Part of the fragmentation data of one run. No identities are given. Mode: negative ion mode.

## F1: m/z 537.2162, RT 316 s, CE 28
strong (>30%): 57.0347 59.0140 158.9873 213.1659 213.1907 300.9734
medium (5-30%): 134.8766

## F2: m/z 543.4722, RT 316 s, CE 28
strong (>30%): 255.2334 256.2367 257.2396 258.2420 483.3186
medium (5-30%): 224.0701 481.3138 482.3171 484.3273
weak (<5%): 78.9588 152.9954 168.0432 213.0795 225.0733 226.0742 227.0779 242.0801 244.0843 257.2709 259.2469 300.9703 480.3138

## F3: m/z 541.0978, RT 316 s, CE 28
strong (>30%): 255.2333 256.2366 480.3102 481.3137
medium (5-30%): 224.0698
weak (<5%): 78.9587 152.9966 168.0434 225.0724 242.0801 255.2977

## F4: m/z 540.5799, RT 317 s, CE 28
strong (>30%): 255.2333 480.3102
medium (5-30%): 224.0698 256.2364 481.3139
weak (<5%): 78.9588 152.9967 168.0431 242.0810

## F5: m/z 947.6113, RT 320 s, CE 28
strong (>30%): 255.2333 452.2789
medium (5-30%): 196.0384 256.2366
weak (<5%): 78.9587 140.0122 214.0486 255.2978 281.2487 453.2826 947.6155

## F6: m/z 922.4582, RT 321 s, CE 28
strong (>30%): 255.2333 452.2791
medium (5-30%): 71.0131 78.9587 123.0819 140.0116 196.0386
weak (<5%): 99.0451 101.0241 109.0663 111.0454 112.9857 122.0017 152.9957 160.8580 214.0494 216.9678 256.2357 300.9679 323.7918 452.3503 453.2822 602.3466

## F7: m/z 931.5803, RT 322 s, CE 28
strong (>30%): 255.2333 281.2491 452.2789 478.2945
medium (5-30%): 196.0381 282.2525
weak (<5%): 78.9587 100.9347 140.0127 152.9968 214.0486 256.2370 300.9401 300.9800 407.2822 452.3521 453.2833 479.2997

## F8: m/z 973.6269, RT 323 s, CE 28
strong (>30%): 255.2333 452.2789
medium (5-30%): 196.0382 256.2362 453.2819
weak (<5%): 78.9587 140.0123 214.0488 281.2487 973.6323

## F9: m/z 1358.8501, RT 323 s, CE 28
strong (>30%): 255.2331 452.2786
medium (5-30%): 196.0380 255.2036 256.2372 300.9692 453.2826
weak (<5%): 452.3511 630.6728 1117.4860

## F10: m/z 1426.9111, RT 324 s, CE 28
strong (>30%): 255.2333 452.2790
medium (5-30%): 196.0373 256.2365 973.6277
weak (<5%): 117.9811 272.9192 300.9477 375.3430 453.2822 974.6170 1322.0756

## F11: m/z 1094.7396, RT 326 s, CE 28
strong (>30%): 281.2493 288.2930 506.3258 513.3701 566.3486 573.3914
medium (5-30%): 213.8830 224.0695 255.2329 282.2521 300.9695 452.2788 507.3289
weak (<5%): 78.9589 104.0349 104.8993 287.2856 289.2963 453.2897

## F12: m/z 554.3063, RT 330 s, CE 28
strong (>30%): 101.0247 255.2332 357.2808
medium (5-30%): 78.9585 140.0118 196.0377 269.2498 358.2834 452.2771 494.3267 536.3019
weak (<5%): 57.0347 59.0139 61.9881 73.0286 100.9343 112.9859 119.0349 214.0476 256.2362 300.9669 339.2920

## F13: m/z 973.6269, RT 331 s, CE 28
strong (>30%): 255.2330 281.2489 452.2783 478.2941
medium (5-30%): 196.0381 214.0480 256.2380 282.2536 453.2821 479.2914
weak (<5%): 78.9588 160.1131 161.9387 270.3004 300.9795 753.0760 763.1126

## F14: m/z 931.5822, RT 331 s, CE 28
strong (>30%): 255.2334 281.2491 452.2790 478.2949
medium (5-30%): 196.0385 479.2989
weak (<5%): 78.9588 100.9335 140.0123 152.9960 214.0487 215.0476 215.0682 255.2589 256.2370 282.2529 300.9677 314.8767 343.2562 453.2831 460.1258 733.6763

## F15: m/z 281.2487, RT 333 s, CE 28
strong (>30%): 281.2491
weak (<5%): 281.1760 281.3240

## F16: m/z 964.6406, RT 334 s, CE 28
strong (>30%): 281.2490 288.2934 478.2947 485.3385
medium (5-30%): 78.9588 196.0386 282.2527 289.2970 300.9578 478.3719 479.2999 486.3393
weak (<5%): 72.0719 140.0122 152.9954 214.0491 241.0128 245.1975 287.8450

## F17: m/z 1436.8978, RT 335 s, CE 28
strong (>30%): 281.2494 478.2940
medium (5-30%): 196.0382 212.9562 282.2526 300.9604
weak (<5%): 116.0303 378.1808 479.2964 663.1586

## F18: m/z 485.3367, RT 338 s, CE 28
strong (>30%): 288.2934 485.3329
medium (5-30%): 78.9587 112.9861 196.0383 289.2967
weak (<5%): 57.0349 58.9438 59.0142 61.9883 73.0289 87.0089 129.0007 140.0123 150.8344 204.0204 213.1510 213.1764 214.0495 237.7970 300.9487 300.9828 310.3299 339.2916 381.3346 452.2306 467.3734

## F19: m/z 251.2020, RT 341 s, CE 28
strong (>30%): 251.2020
weak (<5%): 161.0350

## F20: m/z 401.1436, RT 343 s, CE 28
strong (>30%): 99.9262 100.9339 116.9290 401.1426
medium (5-30%): 84.9386 115.9211 383.1317
weak (<5%): 57.0348 59.0142 83.9309 87.0089 97.0662 99.0459 114.9501 117.9288 126.9495 127.9574 128.9651 142.9446 171.9474 212.9867 213.0664 213.0914 235.0068 252.0097 253.0177 266.0262 275.0370 292.0413 293.0498 300.9488 306.0571 357.1501 365.1208 379.1005 397.1113

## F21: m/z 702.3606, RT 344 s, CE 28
strong (>30%): 99.9261 401.1434
medium (5-30%): 100.9339 115.9210 116.9289 255.2332 402.1458 480.3106 642.3784
weak (<5%): 57.0347 59.0141 61.9881 78.9587 84.9388 113.0617 127.9573 128.9646 135.0820 213.1596 213.1833 224.0700 233.9998 235.0073 253.0172 266.0246 281.2487 293.0496 300.9482 301.2174 365.1241 383.1329 397.1133 415.1230

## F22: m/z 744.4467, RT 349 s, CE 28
strong (>30%): 61.9882 253.2173 267.1969 293.1761 311.1870 744.4449
medium (5-30%): 78.9587 140.0119 152.9962 158.9755 196.0383 249.1862 255.2319 267.1647 268.2010 300.9514
weak (<5%): 57.0351 112.9854 275.1628 300.9892 396.9085 490.2186 508.2101 516.2794 722.9974

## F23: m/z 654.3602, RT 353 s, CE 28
strong (>30%): 99.9262 116.9289 377.1435
medium (5-30%): 100.9339 115.9212 359.1332 378.1456
weak (<5%): 57.0347 59.0140 61.9884 73.0287 84.9387 87.0088 99.0453 117.9286 255.2342 256.2346 281.2484 290.0635 300.9571 308.0728 315.1423 333.1539 341.1212 373.1111 378.1943 391.1229

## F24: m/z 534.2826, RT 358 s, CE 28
strong (>30%): 152.9962 269.2488 283.2648
medium (5-30%): 78.9587 250.0491 466.2946
weak (<5%): 59.0141 61.9882 194.0221 196.0383 270.2535 284.2679 419.2553 437.2673 467.2971

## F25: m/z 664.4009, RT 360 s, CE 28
strong (>30%): 124.0104 125.0182 140.0051 275.0864
medium (5-30%): 57.9759 61.9882 98.0074 141.0132 214.1436 255.2322 259.0912 276.0879 303.0824 362.1559
weak (<5%): 57.0347 59.0141 87.0090 112.9859 113.0177 173.0455 214.1210 217.0442 275.1163 300.9485 300.9814

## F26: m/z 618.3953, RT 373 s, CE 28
strong (>30%): 124.0104 125.0182 140.0053 275.0864
medium (5-30%): 57.9759 61.9883 98.0073 113.0184 141.0133 255.2342 259.0914 276.0890 303.0824
weak (<5%): 57.0348 111.0024 112.0106 138.9976 214.1998 214.2216 217.0439 260.0944 283.2642 300.9720 362.1551

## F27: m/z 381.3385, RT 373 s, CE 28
strong (>30%): 381.3387
weak (<5%): 337.3122

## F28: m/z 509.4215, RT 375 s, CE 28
strong (>30%): 283.2648 284.2682
medium (5-30%): 78.9587 224.0698 509.4213
weak (<5%): 59.0141 73.0287 152.9964 168.0435 225.0730 242.0796 285.2712 447.4245 449.3676 491.4117

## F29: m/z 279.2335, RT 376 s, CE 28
strong (>30%): 279.2334
weak (<5%): 253.2447

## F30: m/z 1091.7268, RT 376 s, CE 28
strong (>30%): 283.2646 508.3414 568.3621
medium (5-30%): 224.0695 284.2681 509.3463 569.3656
weak (<5%): 78.9587 152.9964 168.0431 242.0803 283.3392

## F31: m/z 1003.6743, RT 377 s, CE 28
strong (>30%): 283.2646 480.3101
medium (5-30%): 284.2681 481.3142
weak (<5%): 78.9587 196.0381 212.8383 212.8629 214.0491 300.9552 1003.6669

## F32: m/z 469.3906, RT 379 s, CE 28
strong (>30%): 381.3385 469.3961
medium (5-30%): 57.0348 59.0141 85.0294 211.1711 255.2333 339.2906 353.3092 395.3549 407.3908 423.3853 451.3825
weak (<5%): 69.0338 73.0290 87.0090 97.0662 99.0455 113.0253 113.0615 127.0768 169.1223 253.2164 281.2487 300.9792 311.2594 337.3150 340.2934 382.3413 393.3386 409.3759 421.3699 424.3904 433.3738 439.3775 441.3926

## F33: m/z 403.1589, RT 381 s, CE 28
strong (>30%): 99.9261 100.9338 116.9289 403.1572
medium (5-30%): 115.9211 300.9716 385.1470
weak (<5%): 57.0349 59.0141 83.9307 84.9388 87.0089 95.0501 97.0296 97.0660 99.0454 113.0609 114.9491 117.9289 125.0610 127.9577 128.9655 142.9443 143.0706 171.9477 211.0067 212.9850 233.9991 235.0069 253.0172 256.2356 266.0250 292.0409 357.1928 367.1338 399.1252

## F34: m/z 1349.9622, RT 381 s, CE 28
strong (>30%): 283.2651 284.2685 303.2331 508.3417 509.3471 826.6038 827.6045
medium (5-30%): 224.0702 234.1018 259.2453 300.9651 304.2356 509.4187 610.9151

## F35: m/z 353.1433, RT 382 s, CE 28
strong (>30%): 99.9262 116.9289 353.1440
medium (5-30%): 84.9387 89.0245 100.9339 115.9211 280.2373 281.2398 309.1530
weak (<5%): 57.0348 59.0141 71.0132 73.0289 83.0498 87.0090 88.0404 90.0282 91.0290 96.9602 97.0666 114.0562 115.0041 117.9288 117.9372 199.9791 223.2068 255.2324 279.2343 300.9633 309.2445 309.2815 335.1342 335.2976 341.1425 349.1138

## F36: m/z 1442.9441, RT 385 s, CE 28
strong (>30%): 283.2647 480.3101
medium (5-30%): 196.0379 481.3132
weak (<5%): 140.0109 214.0471 283.2955 284.2682 300.9513 659.4307 871.7416

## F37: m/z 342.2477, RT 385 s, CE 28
strong (>30%): 342.2437
medium (5-30%): 56.9860 57.0350 59.0141 87.0089 97.0660 99.0454 297.2450 300.9552

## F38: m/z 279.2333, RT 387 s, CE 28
strong (>30%): 279.2335
weak (<5%): 279.1368 279.1630 279.2910 279.3076

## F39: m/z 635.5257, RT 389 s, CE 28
strong (>30%): 279.2334
medium (5-30%): 280.2370
weak (<5%): 255.2336 279.1592

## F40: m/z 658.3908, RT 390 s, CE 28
strong (>30%): 379.1591
medium (5-30%): 99.9262 100.9339 116.9289 380.1616
weak (<5%): 57.0348 59.0139 84.9387 115.9211 212.9021 255.2339 283.2645 300.9637 317.1584 329.2491 335.1681 361.1508 375.1286 658.3890

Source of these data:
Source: Mus musculus
Mass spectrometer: Thermo Q Exactive HF hybrid Orbitrap
Preparation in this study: Liver homogenised in PBS, SPLASH internal standards, Bligh-Dyer extraction, resuspended in methanol:chloroform 9:1; Vanquish UHPLC with Q Exactive HF, data-dependent acquisition, positive and negative ESI.
Material: liver
Medium: standard chow diet
Data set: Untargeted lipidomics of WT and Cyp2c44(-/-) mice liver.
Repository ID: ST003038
